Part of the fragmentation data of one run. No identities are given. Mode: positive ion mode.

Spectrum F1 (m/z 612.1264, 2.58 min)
mz: 230.0113 231.0170 238.0397 248.0220 249.0255 266.0331 267.0373 268.0338 284.0445 421.0690 422.0720 423.0742 439.0778 440.0840
Abund: 339 29 22 419 48 551 79 26 84 1000 226 46 190 40

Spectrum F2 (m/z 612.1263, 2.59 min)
mz: 211.1118 230.0112 230.0509 238.0391 248.0226 249.0271 266.0327 267.0353 284.0435 285.0439 421.0690 422.0703 439.0795 440.0852
Abund: 33 327 38 51 514 67 623 132 131 35 1000 246 169 74

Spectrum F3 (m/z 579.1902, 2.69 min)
mz: 116.0680 166.0900 208.0704 217.0820 293.0140 294.0146 294.1765 295.0134 309.1268 309.1679 310.1788 311.1470 311.1862 313.1598
Abund: 95 86 155 87 1000 112 85 114 97 194 89 161 114 113

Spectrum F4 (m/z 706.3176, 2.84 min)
mz: 101.0725 175.0839 264.1333 272.1395 295.1389 300.1348 301.1369 313.1278 400.2076 428.1932 429.1939 563.2573 591.2577 706.3143
Abund: 247 362 274 265 265 1000 391 298 237 882 250 317 374 945

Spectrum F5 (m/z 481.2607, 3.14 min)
mz: 116.0715 120.0791 127.0813 129.1021 130.0863 136.0759 145.0274 159.0928 177.0552 178.0570 202.1027 211.1406 253.0887 481.2615
Abund: 220 282 152 217 197 179 182 239 336 172 151 153 159 1000

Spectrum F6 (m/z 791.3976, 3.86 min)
mz: 137.0576 183.1494 213.1583 215.1408 233.1650 237.1592 279.1357 291.1945 374.2441 385.2106 403.1705 407.1942 408.1941 413.2497
Abund: 121 116 121 127 139 169 112 124 138 287 113 1000 337 116

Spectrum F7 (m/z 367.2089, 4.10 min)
mz: 91.0539 135.0239 143.0845 147.0790 154.1569 175.0762 187.1122 197.1356 213.1279 255.1345 283.1287 349.1930 365.1905 367.2051
Abund: 271 248 260 244 252 260 252 351 252 306 320 281 506 1000

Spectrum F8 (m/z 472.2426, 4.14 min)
mz: 120.0790 124.0758 168.0673 180.1018 181.1058 211.0630 229.0745 247.0865 303.1728 304.1691 347.1588 348.1605 351.1848 369.1950
Abund: 62 76 120 1000 202 56 101 68 67 63 253 71 99 63

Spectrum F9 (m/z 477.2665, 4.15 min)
mz: 91.0568 110.0715 116.0690 120.0811 229.0712 272.0411 273.0538 289.1591 351.1815 369.1945 405.2447 406.2499 475.2714 477.2652
Abund: 47 36 68 77 51 37 49 46 56 52 1000 200 71 888

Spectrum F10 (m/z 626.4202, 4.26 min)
mz: 185.1314 215.1388 227.1737 467.2355 468.2542 478.9899 540.0007 541.0074 542.0153 591.3104 623.0315 624.0303 624.3714 626.4181
Abund: 52 59 77 73 69 74 55 179 85 52 1000 439 52 121

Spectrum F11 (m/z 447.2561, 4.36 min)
mz: 133.1021 134.0278 145.0999 147.1169 159.1158 173.1321 177.0542 279.2278 287.1589 317.1952 375.2341 376.2369 377.2405 447.2558
Abund: 49 47 36 41 38 54 78 37 56 38 1000 242 63 894

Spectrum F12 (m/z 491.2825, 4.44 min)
mz: 123.1156 126.0901 147.1159 201.1310 209.1330 255.1678 278.1453 351.1858 419.2604 420.2636 421.2662 455.2830 475.3177 491.2809
Abund: 38 31 31 30 32 48 30 50 824 156 42 33 37 1000

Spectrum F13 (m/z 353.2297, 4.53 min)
mz: 91.0559 93.0682 107.0831 129.0685 133.0995 145.0995 149.1306 159.1162 180.0996 201.1282 223.1274 231.1105 351.2077 353.2280
Abund: 96 122 87 85 85 91 81 94 78 98 118 79 117 1000

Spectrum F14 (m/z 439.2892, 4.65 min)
mz: 81.0713 103.0745 107.0463 131.0695 132.0730 137.0594 177.0537 231.1117 267.1700 273.1222 308.0705 333.1439 351.0857 422.1578
Abund: 98 215 98 1000 189 473 115 152 103 139 161 109 152 113

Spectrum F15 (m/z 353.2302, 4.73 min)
mz: 105.0685 112.1082 121.0981 133.1001 135.1179 143.0867 146.1091 161.0961 196.1262 209.1301 215.1773 227.1397 351.2131 353.2276
Abund: 138 128 170 268 157 120 147 171 119 163 120 139 179 1000

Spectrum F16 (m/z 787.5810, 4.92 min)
mz: 273.1838 290.2102 299.1976 317.2065 344.2567 348.2866 361.2843 362.2874 365.3138 379.2437 379.2950 380.2973 381.3008 383.3240
Abund: 42 46 51 34 70 26 608 204 131 28 1000 301 42 45

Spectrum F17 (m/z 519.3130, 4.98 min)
mz: 158.0824 171.0911 197.1082 197.1272 200.1440 215.1180 227.1538 279.1704 328.2026 356.1942 447.2923 448.2936 449.2993 519.3129
Abund: 16 13 31 30 14 37 29 13 28 12 727 193 31 1000

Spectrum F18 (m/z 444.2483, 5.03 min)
mz: 120.0797 122.0591 122.0959 124.0752 138.0913 139.0937 140.1064 207.1488 233.1622 235.1431 251.1749 252.1769 279.1698 444.2469
Abund: 47 249 39 46 1000 75 167 223 47 39 356 83 57 117

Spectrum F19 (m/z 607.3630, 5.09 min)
mz: 150.0909 166.0867 168.1038 185.0964 229.1346 271.1408 275.1778 289.1526 290.1606 291.1523 293.1838 535.3431 536.3449 607.3635
Abund: 43 39 58 38 66 45 40 207 32 34 50 311 74 1000

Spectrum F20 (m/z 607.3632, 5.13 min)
mz: 119.0830 168.1007 193.1022 271.1434 289.1526 337.2349 469.2635 487.2697 488.2755 535.3426 536.3412 549.3557 585.2335 607.3625
Abund: 73 72 65 139 187 62 126 145 65 201 127 94 73 1000

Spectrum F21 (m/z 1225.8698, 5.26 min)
mz: 355.2626 356.2651 373.2730 374.2765 375.2780 391.2826 392.2863 405.1664 406.1697 799.5693 800.5761 817.5801 818.5831 819.5840
Abund: 392 112 1000 237 37 61 24 80 31 51 33 170 88 26

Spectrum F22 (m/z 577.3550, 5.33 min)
mz: 116.0723 120.0791 142.9406 176.1074 273.1608 289.1897 290.1931 317.1849 385.2192 443.2573 505.3333 506.3368 507.3405 577.3550
Abund: 7 7 6 20 7 38 9 12 9 7 520 145 35 1000

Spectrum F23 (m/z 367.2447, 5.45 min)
mz: 105.0684 107.0845 121.1013 135.0934 145.1025 147.1210 153.0551 197.1324 231.1409 247.1088 353.1205 365.2689 365.4267 367.2448
Abund: 159 113 139 123 169 123 135 141 115 117 122 182 136 1000

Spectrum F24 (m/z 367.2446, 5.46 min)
mz: 97.0297 119.0859 121.1006 134.0694 149.0957 153.0896 158.1056 171.0777 186.0653 236.0632 302.6987 365.2361 365.2503 367.2441
Abund: 140 134 179 112 181 122 134 122 126 119 122 176 122 1000

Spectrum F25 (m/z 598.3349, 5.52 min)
mz: 144.0439 146.0602 162.0544 163.0575 180.1004 188.0707 190.0500 208.0604 209.0642 337.2549 353.2500 355.2621 371.2646 542.3418
Abund: 37 180 1000 101 31 34 404 500 54 50 38 107 30 66

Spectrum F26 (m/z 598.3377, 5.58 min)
mz: 146.0618 162.0549 163.0574 185.1340 190.0490 208.0604 209.0601 228.1015 299.1443 300.1651 341.1869 355.2627 356.2674 441.2432
Abund: 77 1000 114 77 336 429 68 46 77 46 51 149 60 47

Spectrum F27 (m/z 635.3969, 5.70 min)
mz: 131.0709 245.1451 275.1988 309.2547 355.2593 373.2753 413.2664 414.2650 431.2823 505.3333 563.3765 564.3768 565.3909 635.3961
Abund: 15 22 14 25 19 18 22 17 15 20 298 92 24 1000

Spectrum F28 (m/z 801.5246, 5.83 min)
mz: 355.2595 371.2077 373.2729 409.2424 411.2494 412.2528 413.2653 414.2685 415.2697 429.2613 431.2763 437.1964 438.1977 484.3029
Abund: 44 16 24 14 911 184 1000 217 31 14 36 25 24 13

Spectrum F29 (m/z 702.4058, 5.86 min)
mz: 116.0692 229.1546 243.1474 287.1749 288.1793 315.1714 333.1800 334.1840 335.1850 361.1749 446.2633 474.2584 475.2608 587.3418
Abund: 53 51 35 109 46 32 1000 225 31 38 55 112 30 55

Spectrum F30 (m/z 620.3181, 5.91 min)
mz: 230.0420 289.9427 331.9527 351.9586 393.9700 413.9764 415.9704 455.9856 475.9930 477.9894 540.0044 541.0081 558.0142 620.3190
Abund: 255 144 157 119 322 166 181 189 266 440 1000 130 409 141

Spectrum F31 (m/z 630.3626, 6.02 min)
mz: 130.0631 169.0757 227.1544 228.1560 261.1374 289.1299 340.2328 357.2754 374.2226 375.2239 402.2161 403.2196 515.2988 516.3040
Abund: 211 99 466 159 957 102 96 157 1000 280 487 171 163 128

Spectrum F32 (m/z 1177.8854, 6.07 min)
mz: 339.2668 340.2709 355.2625 357.2786 358.2818 359.2846 373.2726 375.2883 376.2916 393.2961 767.5796 785.5908 786.5932 787.5934
Abund: 62 16 24 1000 247 35 36 162 46 13 20 92 49 15

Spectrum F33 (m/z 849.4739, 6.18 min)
mz: 229.1542 271.1402 287.1739 288.1770 297.1571 315.1693 357.2799 384.2324 415.2787 455.3055 480.2482 481.2449 621.3278 734.4048
Abund: 148 150 439 152 163 185 276 226 194 146 1000 271 165 221

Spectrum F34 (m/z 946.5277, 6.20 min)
mz: 116.0683 229.1531 263.1385 287.1750 315.1696 384.2245 412.2241 428.2530 462.2380 525.3082 541.3382 577.3018 716.3978 831.4619
Abund: 286 361 590 511 1000 388 456 330 789 415 355 384 412 330

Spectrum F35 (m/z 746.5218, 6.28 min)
mz: 103.0741 117.0944 131.0708 132.0712 180.0698 278.2249 353.2614 353.3187 355.2782 413.2600 437.1923 439.1911 729.4995 744.5196
Abund: 224 204 1000 233 187 206 316 177 285 254 376 210 212 193

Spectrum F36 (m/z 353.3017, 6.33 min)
mz: 135.1148 147.1165 159.1143 161.1315 179.0331 180.0401 201.1595 205.1181 211.1494 213.1669 221.1473 225.1634 285.2202 353.3030
Abund: 55 120 58 89 1000 101 45 60 54 75 48 47 45 132

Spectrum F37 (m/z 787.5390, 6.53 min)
mz: 89.0468 103.0750 110.0728 131.0701 175.1300 189.1163 315.1946 381.2047 382.7199 383.2129 404.7447 427.2848 479.2523 503.3564
Abund: 86 297 89 1000 92 182 358 98 90 95 84 135 101 106

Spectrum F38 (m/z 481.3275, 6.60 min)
mz: 91.0577 149.0978 191.1027 222.1921 308.2973 309.3002 313.2089 313.2689 314.2220 341.2054 397.2677 398.2733 463.3167 481.3270
Abund: 50 59 54 48 67 49 147 52 62 145 130 51 75 1000

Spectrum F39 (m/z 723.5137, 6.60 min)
mz: 293.2094 319.2242 320.2227 351.2470 418.2290 424.2407 425.2615 427.2804 428.2844 429.2899 455.3109 635.4062 635.9161 636.4094
Abund: 59 452 105 30 30 30 47 1000 333 91 48 30 47 61

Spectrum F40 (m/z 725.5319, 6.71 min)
mz: 321.2393 425.2654 426.2686 427.2814 428.2838 429.2870 445.2922
Abund: 28 246 91 1000 272 50 20

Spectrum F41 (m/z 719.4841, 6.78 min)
mz: 317.2077 318.2104 319.2181 425.2657 426.2681 427.2800 428.2829 443.2729
Abund: 625 88 25 1000 262 266 74 20

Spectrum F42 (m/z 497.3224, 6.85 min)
mz: 191.1027 204.9958 221.0765 325.7339 338.7345 361.2168 383.2490 411.2493 479.3054 480.3236 494.3226 495.2335 495.3110 497.3224
Abund: 47 28 28 28 29 40 27 32 44 29 30 34 87 1000

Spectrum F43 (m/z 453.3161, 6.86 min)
mz: 49.9523 107.0873 115.0361 121.0986 135.1159 144.9555 147.1158 160.1246 161.1315 165.0914 317.2380 318.2464 353.2325 413.2599
Abund: 452 452 837 1000 807 452 428 422 416 626 506 633 428 446

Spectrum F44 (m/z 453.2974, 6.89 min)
mz: 85.0297 101.0557 131.0830 145.0696 147.1081 151.0728 167.1044 177.1225 263.1969 317.2390 335.1693 369.1934 411.2337 453.2989
Abund: 159 242 226 271 151 169 149 153 171 189 218 165 155 1000

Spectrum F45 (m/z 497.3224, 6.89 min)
mz: 124.0445 131.0686 136.0633 150.0644 160.0266 246.1347 274.2207 348.9935 479.3168 480.3323 481.3245 495.3047 495.3691 497.3225
Abund: 114 130 50 55 54 54 65 57 61 93 57 88 50 1000

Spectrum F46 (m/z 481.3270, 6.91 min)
mz: 119.0904 149.0955 159.1141 165.0883 205.1175 290.9412 308.2926 310.3100 335.1874 397.2699 398.2727 445.2698 463.3138 481.3257
Abund: 90 99 81 141 107 74 187 74 85 76 100 107 154 1000

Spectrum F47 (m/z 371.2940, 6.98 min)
mz: 95.0850 107.0848 109.1020 119.0851 121.1015 133.1010 135.1174 145.0999 147.1163 159.1175 161.1319 187.1485 201.1642 215.1777
Abund: 862 680 644 549 866 1000 596 703 916 474 620 575 573 616

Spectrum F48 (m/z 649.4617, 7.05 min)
mz: 98.9836 139.0781 319.2244 320.2288 335.1839 335.2214 338.2354 351.1632 352.2782 357.2170 369.1679 647.3882 647.4390 649.4645
Abund: 63 108 209 73 73 97 80 247 73 78 173 117 70 1000

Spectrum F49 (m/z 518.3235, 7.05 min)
mz: 87.0409 104.0412 139.1133 167.0854 195.0028 251.0320 319.2223 355.2606 425.2350 429.2150 433.2473 491.2864 515.3342 518.3228
Abund: 132 135 181 129 146 114 267 140 141 129 155 158 117 1000

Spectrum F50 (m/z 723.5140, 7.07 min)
mz: 151.0939 317.2074 319.1835 319.2251 320.2258 337.2070 372.3002 423.2462 426.2686 427.2820 428.2841 429.2956 433.1879 447.3152
Abund: 48 171 47 622 121 38 56 46 69 1000 432 164 41 40

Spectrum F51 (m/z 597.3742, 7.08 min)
mz: 175.1475 221.1539 301.1410 302.1449 313.1522 317.2093 319.2227 320.2225 322.0308 335.1891 531.3320 535.3209 559.3227 595.3787
Abund: 89 93 894 226 153 129 1000 250 85 93 122 83 162 279

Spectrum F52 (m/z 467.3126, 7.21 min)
mz: 83.0832 149.0946 173.0804 179.1241 261.1863 306.2819 307.1827 317.2441 318.2444 321.2146 325.2019 362.2274 429.2951 467.3123
Abund: 34 106 37 39 44 36 34 167 38 40 42 37 49 1000

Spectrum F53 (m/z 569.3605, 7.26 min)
mz: 103.0378 128.0748 147.0671 246.9807 285.2120 340.2326 361.1801 420.2310 477.2701 533.3475 540.8563 541.3581 545.3668 569.3563
Abund: 39 39 60 44 40 39 52 60 94 51 83 62 47 1000

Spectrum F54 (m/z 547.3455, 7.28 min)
mz: 87.0427 117.0924 130.0646 131.1438 149.0579 236.0711 313.3853 317.1644 331.1909 375.1945 443.1499 491.2944 545.6641 547.3427
Abund: 45 91 45 45 80 45 65 106 60 71 46 67 53 1000

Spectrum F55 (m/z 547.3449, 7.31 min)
mz: 99.0790 168.0850 213.1127 275.1598 335.1913 344.1714 371.2385 375.1910 491.2802 493.3333 511.3194 518.3380 545.3347 547.3461
Abund: 126 86 85 83 95 92 109 83 95 124 117 129 92 1000

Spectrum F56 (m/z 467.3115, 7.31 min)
mz: 155.0122 159.1203 199.1155 241.1946 266.3153 292.1294 294.3154 298.1126 381.7135 383.2609 456.0780 465.2933 465.3275 467.3117
Abund: 110 103 100 104 119 101 174 109 101 106 106 125 229 1000

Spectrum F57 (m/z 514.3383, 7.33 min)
mz: 85.0830 89.0600 135.0865 150.9473 163.1094 173.1275 201.1037 251.0243 256.2736 283.2682 291.1550 389.2177 426.2360 505.9127
Abund: 701 959 742 876 742 949 773 711 721 918 783 1000 721 752

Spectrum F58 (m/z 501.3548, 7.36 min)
mz: 97.1022 157.9910 158.1260 165.0906 174.0389 241.1359 379.1697 467.3100 484.3753 496.3092 498.3177 499.3477 499.3625 501.3543
Abund: 73 67 69 99 81 63 65 171 81 65 86 87 115 1000

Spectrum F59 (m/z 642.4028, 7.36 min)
mz: 131.0689 231.1651 321.2391 322.2441 343.2192 344.2233 345.2377 346.2706 347.2745 606.3902 606.8909 607.3872 640.4092 642.4036
Abund: 124 41 430 114 264 37 49 1000 140 137 115 48 51 339

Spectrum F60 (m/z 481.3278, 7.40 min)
mz: 93.0644 115.0574 121.0640 149.0482 151.0743 157.1351 165.0907 166.8552 231.2181 343.2183 376.2334 442.2504 479.3208 481.3257
Abund: 75 79 86 73 78 85 178 78 79 105 75 78 105 1000

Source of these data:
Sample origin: Mus musculus
MS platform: maXis
Study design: Fecal metabolomics of young male mice given human milk oligosaccharides or related oligosaccharides (2FL, 3SL, 6SL, GOS, pooled HMO) in drinking water. Feces were sampled before, during and after treatment to follow the metabolic effect over time.
Treatment: drinking water only (control)
Treatment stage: Post-treatment
Time: day after treatment: d9
Method: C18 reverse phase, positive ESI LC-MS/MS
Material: feces
Tags: Metabolomics
